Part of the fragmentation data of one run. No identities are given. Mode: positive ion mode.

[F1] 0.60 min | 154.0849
strong (>30%): 154.083
medium (5-30%): 84.080 110.072 135.056 137.062

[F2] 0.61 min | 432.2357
strong (>30%): 319.153 337.163
medium (5-30%): 132.100 142.050 224.081 301.104 301.143 302.141 320.157 321.159

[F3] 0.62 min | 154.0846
strong (>30%): 154.085
medium (5-30%): 126.032 126.057 135.092 136.037 136.075 136.930 137.070

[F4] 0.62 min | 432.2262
strong (>30%): 319.154 337.166
medium (5-30%): 170.049 188.060 217.152 224.078 301.144 320.159 338.163 342.170

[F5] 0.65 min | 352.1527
strong (>30%): 132.103
medium (5-30%): 86.095 133.104 145.063 148.043 166.049 218.166 220.081 222.075 323.155

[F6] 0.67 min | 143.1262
strong (>30%): 84.080 86.060 86.095 143.123
medium (5-30%): 99.053 115.086

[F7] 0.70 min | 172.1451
strong (>30%): 172.144
medium (5-30%): 84.044 84.959 86.095 114.094 125.030 125.986 145.132 155.118 163.091

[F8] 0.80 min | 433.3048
strong (>30%): 217.156
medium (5-30%): 129.104 130.090 147.111 217.122 218.155 253.082 431.177
weak (<5%): 154.123 216.177

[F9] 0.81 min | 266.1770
strong (>30%): 83.033 99.959 122.072 144.049 150.056 152.059 153.130 171.079 177.059 266.173

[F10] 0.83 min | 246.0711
strong (>30%): 126.012
medium (5-30%): 84.081 125.007 127.011 144.022 198.032 227.059 246.075
weak (<5%): 195.038 201.125

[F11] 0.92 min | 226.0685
strong (>30%): 152.055 226.071
medium (5-30%): 108.041 110.071 123.068 125.067 126.058 154.049 208.108 214.998

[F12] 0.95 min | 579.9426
strong (>30%): 488.884
medium (5-30%): 222.971 244.934 302.961 386.854 387.833 387.859 421.043 489.878 529.807

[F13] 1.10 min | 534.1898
strong (>30%): 222.041 240.054 369.111 387.123
medium (5-30%): 166.087 178.058 204.031 241.059 370.115 434.211

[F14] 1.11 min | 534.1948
strong (>30%): 240.055 369.110 387.124
medium (5-30%): 120.082 166.088 176.044 178.054 222.045 370.109 388.126

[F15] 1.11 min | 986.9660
strong (>30%): 803.880 821.891
medium (5-30%): 188.069 374.978 449.019 542.890 560.897 602.910 652.980 822.892

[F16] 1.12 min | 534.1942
strong (>30%): 369.113 370.118 387.126
medium (5-30%): 120.078 166.087 178.056 222.042 240.055 371.113 388.128

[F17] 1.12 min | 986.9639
strong (>30%): 188.069 803.879 821.886
medium (5-30%): 166.086 449.026 500.880 528.877 602.910 804.885 822.883

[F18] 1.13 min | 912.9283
strong (>30%): 166.086 374.981 528.874 747.850
medium (5-30%): 120.077 188.070 210.050 656.785 748.845 912.927

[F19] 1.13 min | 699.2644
strong (>30%): 369.113 534.193
medium (5-30%): 166.085 188.067 222.044 370.103 387.123 391.091 556.179 572.141

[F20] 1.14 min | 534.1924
strong (>30%): 369.111 387.121
medium (5-30%): 166.082 204.035 222.045 223.047 240.054 370.112 388.123 525.048

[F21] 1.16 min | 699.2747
strong (>30%): 222.045 240.056 369.111 387.124 534.194 572.132
medium (5-30%): 166.081 167.088 370.119 535.194

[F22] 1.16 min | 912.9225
strong (>30%): 120.079 166.088 188.067 528.880 747.847
medium (5-30%): 210.050 374.993 501.892 749.871 912.934

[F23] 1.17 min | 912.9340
strong (>30%): 120.081 166.087 188.065 374.983 528.874 656.784 747.851
medium (5-30%): 189.076 580.167 912.924

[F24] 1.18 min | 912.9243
strong (>30%): 120.080 166.085 188.065 374.981 528.871 656.790 747.852
medium (5-30%): 578.160 748.849 912.930

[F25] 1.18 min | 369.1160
strong (>30%): 120.080 166.085
medium (5-30%): 121.085 131.049 167.093 178.053 204.086 204.144 207.107 240.055

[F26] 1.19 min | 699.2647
strong (>30%): 166.086 222.044 369.111 534.195
medium (5-30%): 120.084 188.074 240.052 387.118 391.103 572.138

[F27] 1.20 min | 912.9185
strong (>30%): 166.085 528.874 747.851
medium (5-30%): 120.081 167.091 188.068 210.051 374.987 656.781 748.844

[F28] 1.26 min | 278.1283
strong (>30%): 84.047 100.075 120.082 132.069 150.061 158.060 178.082 231.074 235.120 278.125

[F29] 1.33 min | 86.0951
strong (>30%): 86.096
medium (5-30%): 84.959 85.812 86.285

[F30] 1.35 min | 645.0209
strong (>30%): 82.062 207.126 224.145 273.103 283.123 445.063 449.991 516.175 547.063 645.017

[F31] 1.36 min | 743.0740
strong (>30%): 644.006
medium (5-30%): 122.057 237.056 277.131 301.937 374.979 423.292 521.971 528.884 637.031

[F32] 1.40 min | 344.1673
strong (>30%): 173.165
medium (5-30%): 156.139 174.169
weak (<5%): 86.096 147.113 153.066 304.159 335.656

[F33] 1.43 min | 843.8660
strong (>30%): 277.106 417.978 433.991 528.870 669.110 731.821 742.122 770.061 822.895 823.893

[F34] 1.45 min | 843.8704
strong (>30%): 843.864
medium (5-30%): 221.096 283.924 305.019 529.877 652.982 747.814 794.875 822.886 822.948

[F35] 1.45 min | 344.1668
strong (>30%): 173.165
medium (5-30%): 156.140 174.167
weak (<5%): 102.059 270.136 326.656

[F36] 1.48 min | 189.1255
strong (>30%): 86.096 143.117 189.123
medium (5-30%): 113.961 132.104 143.081 144.067 154.014 156.980 171.114

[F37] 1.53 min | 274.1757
strong (>30%): 145.136 173.166 174.168 274.176
medium (5-30%): 118.088 130.052 156.135 211.142 211.186 237.128

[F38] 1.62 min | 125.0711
strong (>30%): 84.960 125.071
medium (5-30%): 107.065 110.025
weak (<5%): 84.082 102.970 120.953

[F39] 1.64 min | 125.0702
strong (>30%): 84.959 125.071
medium (5-30%): 98.062
weak (<5%): 97.078

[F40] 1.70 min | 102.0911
strong (>30%): 84.958 100.075 102.092
medium (5-30%): 85.065

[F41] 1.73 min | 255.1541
strong (>30%): 238.118
medium (5-30%): 124.114 125.076 167.115 168.120 195.113 232.930 237.167 239.119 239.146

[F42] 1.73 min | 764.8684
strong (>30%): 374.989 528.874 747.853
medium (5-30%): 251.277 301.935 455.821 501.886 656.785 657.789 748.844

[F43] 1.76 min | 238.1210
strong (>30%): 238.121
medium (5-30%): 98.069 146.060 168.002 168.049 168.114 178.096 195.138 222.048 236.083

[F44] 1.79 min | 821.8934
strong (>30%): 374.982 500.884 803.880 821.885
medium (5-30%): 449.023 560.904 602.912 626.774 730.826 804.882

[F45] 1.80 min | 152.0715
strong (>30%): 152.071
medium (5-30%): 110.058 123.022 125.039
weak (<5%): 90.063 111.990 122.086

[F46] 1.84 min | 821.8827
strong (>30%): 374.983 449.020 803.878 821.888
medium (5-30%): 301.932 500.879 542.888 560.895 602.909 804.873

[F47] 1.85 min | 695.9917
strong (>30%): 249.088 323.123 374.987 466.049 527.076 562.918 653.971 695.996
medium (5-30%): 450.027 604.930

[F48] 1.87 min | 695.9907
strong (>30%): 249.088 323.122 374.985 527.074 562.916 604.927 653.983 695.994
medium (5-30%): 654.989 678.977

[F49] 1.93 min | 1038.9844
strong (>30%): 803.875 821.888
medium (5-30%): 220.121 374.982 500.874 542.891 602.907 652.974 730.824 822.881

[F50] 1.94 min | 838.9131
strong (>30%): 374.981 803.876 821.888
medium (5-30%): 431.011 449.021 500.878 542.887 560.899 602.914 822.893

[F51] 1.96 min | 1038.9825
strong (>30%): 803.876 821.886
medium (5-30%): 220.119 374.983 449.017 528.874 542.890 602.912 626.777 822.893

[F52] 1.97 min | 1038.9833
strong (>30%): 803.877 821.886
medium (5-30%): 220.119 374.985 449.020 500.879 602.913 730.820 804.874 822.891

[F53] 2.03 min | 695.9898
strong (>30%): 677.979 695.990
medium (5-30%): 249.089 374.984 402.978 416.997 435.004 466.046 500.882 678.984

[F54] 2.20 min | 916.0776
strong (>30%): 188.072 205.096 321.109 602.914 693.976 711.989 712.984
medium (5-30%): 448.010 603.920 694.968

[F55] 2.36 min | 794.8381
strong (>30%): 730.887 794.836
medium (5-30%): 240.939 425.842 602.838 652.795 656.782 731.407 786.856 791.399

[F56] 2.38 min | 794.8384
strong (>30%): 794.838
medium (5-30%): 166.868 301.928 528.883 587.736 634.779 652.787 653.781 730.876 744.850

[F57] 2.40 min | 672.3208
strong (>30%): 672.317
medium (5-30%): 137.109 155.117 171.112 183.116 298.141 299.144 412.183 654.305
weak (<5%): 383.220

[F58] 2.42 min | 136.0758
strong (>30%): 91.054 136.074
medium (5-30%): 107.084 119.054
weak (<5%): 117.060

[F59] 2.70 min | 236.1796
strong (>30%): 236.176
medium (5-30%): 111.092
weak (<5%): 83.084 96.068 109.074 110.083 126.091 146.064 149.109 163.121

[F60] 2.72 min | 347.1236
strong (>30%): 347.124
medium (5-30%): 116.070 166.049 182.080 187.106 188.115 201.124 226.092 241.097 284.090

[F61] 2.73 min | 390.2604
strong (>30%): 89.059 133.086 371.227
medium (5-30%): 177.113 372.231 373.235 388.254
weak (<5%): 221.138 283.175 327.201

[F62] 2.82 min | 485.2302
strong (>30%): 180.101 423.227 424.230
medium (5-30%): 181.109 182.117 295.153 363.207 408.208 483.250 485.233

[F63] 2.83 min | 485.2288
strong (>30%): 423.228 424.230
medium (5-30%): 180.102 181.110 182.115 295.157 316.183 350.195 363.207 485.229

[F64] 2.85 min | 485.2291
strong (>30%): 423.224 485.230
medium (5-30%): 180.099 182.119 295.156 316.177 350.196 363.207 424.235 483.258

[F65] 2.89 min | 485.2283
strong (>30%): 423.229 467.217 482.265 483.269 485.230
medium (5-30%): 180.103 294.151 295.159 424.230 468.219

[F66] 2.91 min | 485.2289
strong (>30%): 423.228 467.218 482.264 485.228
medium (5-30%): 180.102 295.156 363.207 424.233 468.220 483.268

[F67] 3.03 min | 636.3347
strong (>30%): 220.108 235.156 263.151 477.282 592.345 593.352 636.333
medium (5-30%): 264.153 376.232 377.240

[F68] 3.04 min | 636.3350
strong (>30%): 220.108 235.156 263.151 592.347 636.336
medium (5-30%): 264.153 376.236 477.281 478.285 593.350

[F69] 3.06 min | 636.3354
strong (>30%): 220.108 235.156 263.151 376.236 477.282 592.346 636.334
medium (5-30%): 221.112 264.156 593.348

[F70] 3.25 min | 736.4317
strong (>30%): 736.435
medium (5-30%): 87.041 89.059 133.086 177.113 719.409 720.410
weak (<5%): 125.063 155.070 347.159

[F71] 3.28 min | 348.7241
strong (>30%): 89.059 133.085 177.113
medium (5-30%): 80.054 102.067 124.081 134.091 146.095 155.101 221.137

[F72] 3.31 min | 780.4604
strong (>30%): 133.087 780.463
medium (5-30%): 89.059 111.045 175.096 177.112 763.430 764.439 777.354 777.424

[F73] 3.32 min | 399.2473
strong (>30%): 89.058 111.045 133.085 219.123 263.149 382.217
medium (5-30%): 177.116 285.165 382.730 391.232

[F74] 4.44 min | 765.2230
strong (>30%): 89.060 133.087 177.114 221.141
medium (5-30%): 87.045 102.069 124.082 155.101 199.128 243.155

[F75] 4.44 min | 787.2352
strong (>30%): 89.060 133.087 177.114 221.141
medium (5-30%): 87.045 124.082 155.101 199.128 243.155 265.168

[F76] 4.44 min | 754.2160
strong (>30%): 89.060 133.087 177.114 221.141
medium (5-30%): 102.069 124.082 155.101 199.128 243.155 265.168

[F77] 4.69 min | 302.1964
strong (>30%): 130.050 148.061
medium (5-30%): 84.043 102.054 155.145 302.195
weak (<5%): 85.101 131.050 149.064 284.180

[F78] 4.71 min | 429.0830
strong (>30%): 412.056
medium (5-30%): 333.088 392.053 413.066
weak (<5%): 312.071 313.077 331.072 332.073 393.056 414.058

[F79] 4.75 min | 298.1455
strong (>30%): 298.144
medium (5-30%): 84.080 175.790 227.181 250.942 278.214 296.176
weak (<5%): 127.106 196.082 245.156

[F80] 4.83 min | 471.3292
strong (>30%): 452.315 471.329
medium (5-30%): 423.311 424.318 453.320 454.323
weak (<5%): 336.235 452.249 469.305

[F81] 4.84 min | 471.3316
strong (>30%): 452.316 471.331
medium (5-30%): 423.312 424.317 453.319
weak (<5%): 147.115 336.242 454.332 455.334 469.300

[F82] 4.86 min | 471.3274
strong (>30%): 452.317 453.322 471.327
medium (5-30%): 423.316 424.321 454.323
weak (<5%): 80.056 143.105 310.220 336.230

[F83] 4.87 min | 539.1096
strong (>30%): 89.058 133.085 155.101 177.113 537.366 539.111
medium (5-30%): 124.082 134.087 142.939 536.356

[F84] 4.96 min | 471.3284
strong (>30%): 452.317 453.320 471.332
medium (5-30%): 423.313 424.315 454.320
weak (<5%): 133.085 425.327 468.306 469.310

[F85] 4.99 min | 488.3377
strong (>30%): 488.340
medium (5-30%): 133.085 155.099 161.132 177.115 179.099 193.159 217.195 361.150 470.336

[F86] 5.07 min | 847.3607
strong (>30%): 590.160 591.164
medium (5-30%): 133.087 472.132 531.147 532.151 588.160 592.165
weak (<5%): 89.061 589.164

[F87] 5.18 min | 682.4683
strong (>30%): 120.081 166.086 292.190
medium (5-30%): 167.090 293.194 391.284
weak (<5%): 89.060 246.186 369.252 373.274

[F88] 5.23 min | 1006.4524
strong (>30%): 616.177 617.181
medium (5-30%): 557.164 558.171 614.176 618.182
weak (<5%): 498.149 499.152 615.186 619.181

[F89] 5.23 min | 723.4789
strong (>30%): 333.204
medium (5-30%): 89.060 334.207 335.218 335.268 336.219 411.247
weak (<5%): 133.087 336.271 413.268

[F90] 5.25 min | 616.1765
strong (>30%): 557.164 616.177
medium (5-30%): 497.146 498.150 499.153 558.168 614.181
weak (<5%): 89.059 555.165 559.167

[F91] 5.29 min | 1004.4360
strong (>30%): 616.177 617.180
medium (5-30%): 557.164 558.169 614.181 618.183
weak (<5%): 498.150 615.187

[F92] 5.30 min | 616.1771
strong (>30%): 616.177
medium (5-30%): 497.144 498.150 499.153 557.164 558.167 614.180
weak (<5%): 483.126 555.170 559.167

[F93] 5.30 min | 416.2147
strong (>30%): 119.085
medium (5-30%): 120.089 135.081 373.273 381.312
weak (<5%): 107.085 129.054 355.265 399.322 416.214

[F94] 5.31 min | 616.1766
strong (>30%): 616.177
medium (5-30%): 497.144 498.150 499.153 557.163 558.166 614.179
weak (<5%): 483.127 555.171 559.170

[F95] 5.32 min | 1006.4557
strong (>30%): 616.177 617.180
medium (5-30%): 557.164 614.176 618.181
weak (<5%): 498.146 558.160 615.181

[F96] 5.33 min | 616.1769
strong (>30%): 557.164 616.177
medium (5-30%): 497.144 498.150 499.153 558.167 614.182
weak (<5%): 483.128 496.151 559.169

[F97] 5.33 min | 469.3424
strong (>30%): 469.344
medium (5-30%): 451.328 452.333
weak (<5%): 80.054 143.072 198.088 285.120 337.222 431.034 467.362

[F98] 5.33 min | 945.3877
strong (>30%): 616.177 617.179
medium (5-30%): 498.148 499.158 557.166 558.164 614.182 618.185 656.173
weak (<5%): 657.202

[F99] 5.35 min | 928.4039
strong (>30%): 616.176 617.180
medium (5-30%): 498.151 557.164 558.165 614.177 618.186
weak (<5%): 559.170 615.184

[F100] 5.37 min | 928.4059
strong (>30%): 616.177 617.180
medium (5-30%): 498.150 557.164 558.164 614.177 618.180
weak (<5%): 499.154 559.170

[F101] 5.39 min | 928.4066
strong (>30%): 616.177 617.179
medium (5-30%): 498.151 557.163 558.167 614.183 618.183
weak (<5%): 615.184

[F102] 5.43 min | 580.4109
strong (>30%): 455.327 456.330 580.410
medium (5-30%): 89.060 146.094 177.112 193.132 437.319 438.301 564.395

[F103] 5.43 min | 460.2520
strong (>30%): 442.243 443.248 458.363
medium (5-30%): 121.103 124.082 145.102 166.091 182.065 396.233 460.257

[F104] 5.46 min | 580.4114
strong (>30%): 393.328 455.328 580.411
medium (5-30%): 193.133 394.331 437.317 438.313 456.330 518.412
weak (<5%): 391.313

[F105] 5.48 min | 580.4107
strong (>30%): 393.326 455.326 580.411
medium (5-30%): 193.136 394.328 437.317 438.314 456.330 518.411
weak (<5%): 439.309

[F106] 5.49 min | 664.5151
strong (>30%): 272.222
medium (5-30%): 118.087 226.217 273.226 393.272
weak (<5%): 133.085 155.143 177.113 254.209 274.230

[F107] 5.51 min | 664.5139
strong (>30%): 272.222
medium (5-30%): 118.086 226.216 273.227
weak (<5%): 155.141 254.211 393.275

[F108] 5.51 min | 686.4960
strong (>30%): 294.204 413.266
medium (5-30%): 295.206 414.269 415.278
weak (<5%): 124.080 133.084 177.112 416.278 686.490

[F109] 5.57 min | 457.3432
strong (>30%): 457.343
medium (5-30%): 439.321
weak (<5%): 173.087 196.094 283.288 311.149 325.109 437.326 440.330 455.752

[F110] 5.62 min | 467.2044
strong (>30%): 467.206
medium (5-30%): 86.097 198.965 242.952 265.134 311.095 355.083 464.355 465.345
weak (<5%): 239.923

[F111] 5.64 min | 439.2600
strong (>30%): 120.080 246.187 274.182
medium (5-30%): 121.083 166.086 198.995 247.188 275.185 299.260
weak (<5%): 437.193

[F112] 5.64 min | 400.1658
strong (>30%): 400.167
medium (5-30%): 227.078 270.098 284.117 298.101 354.160 355.163
weak (<5%): 115.086 229.104 381.314

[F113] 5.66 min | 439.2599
strong (>30%): 120.081 246.185
medium (5-30%): 121.083 166.087 198.991 274.183
weak (<5%): 247.199 275.193 299.260 437.189

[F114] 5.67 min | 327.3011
strong (>30%): 145.133 327.301
medium (5-30%): 86.095 128.107 146.136 268.266 309.290
weak (<5%): 183.181 279.232 307.235

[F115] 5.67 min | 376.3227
strong (>30%): 376.319
medium (5-30%): 118.084 121.061 135.117 162.799 175.151 255.230 323.270 341.250 359.226

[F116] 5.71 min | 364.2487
strong (>30%): 136.076 165.056 182.082
medium (5-30%): 119.048 137.077 147.045 183.086 318.246 364.250
weak (<5%): 123.048

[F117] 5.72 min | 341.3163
strong (>30%): 187.181 257.261 341.317
medium (5-30%): 86.097 103.124 170.155 240.233
weak (<5%): 188.185 241.234 258.263

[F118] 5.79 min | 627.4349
strong (>30%): 308.220 342.204
medium (5-30%): 309.223 343.207 624.035
weak (<5%): 133.087 155.098 310.228 344.212 625.038

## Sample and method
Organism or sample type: Homo sapiens
Mass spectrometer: maXis impact HD
Material: stool (fecal swab)
Method: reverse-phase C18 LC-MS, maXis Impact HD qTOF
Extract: 90% ethanol-water
Data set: American Gut Phase 1 - Metabolomics
Keywords: human, stool, fecal, metabolome
